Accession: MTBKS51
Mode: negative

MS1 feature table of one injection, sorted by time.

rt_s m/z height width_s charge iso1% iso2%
1133 145.932 9.7e0 8 - - -
1133 338.807 4.1e0 3 - - -
1133 100.926 6.1e0 5 - - -
1133 129.935 2.0e0 3 - - -
1134 206.969 2.3e1 8 - - -
1134 173.871 1.9e1 3 - - -
1134 104.927 6.1e0 5 - - -
1134 105.932 7.1e0 3 - - -
1134 440.818 2.0e0 4 - - -
1135 101.937 5.1e0 6 - - -
1136 494.701 3.0e0 4 - - -
1136 716.638 3.0e0 2 - - -
1137 333.785 3.0e0 3 - - -
1138 420.771 4.1e0 3 - - -
1138 117.924 8.1e0 5 - - -
1139 118.995 8.1e0 7 - - -
1139 115.916 5.1e0 6 - - -
1139 501.721 3.0e0 4 - - -
1139 140.890 3.0e0 5 - - -
1140 160.892 1.1e1 10 - - -
1140 164.891 8.7e0 3 - - -
1140 152.893 7.1e0 3 - - -
1140 187.855 3.0e0 6 - - -
1141 190.925 2.0e1 5 - - -
1141 150.913 1.0e1 4 - - -
1141 217.864 1.2e1 4 - - -
1141 156.897 8.1e0 11 - - -
1142 305.850 6.1e0 3 - - -
1142 118.945 2.0e0 5 - - -
1142 572.699 2.0e0 3 - - -
1143 183.009 2.0e1 4 - - -
1143 416.772 5.1e0 4 - - -
1143 173.871 1.8e1 5 - - -
1144 180.899 7.7e0 4 - - -
1144 101.947 6.1e0 5 - - -
1144 206.969 2.4e1 6 - - -
1144 103.917 1.2e1 6 - - -
1144 158.890 7.1e0 4 - - -
1145 129.873 3.0e0 5 - - -
1145 190.921 2.2e1 13 - - -
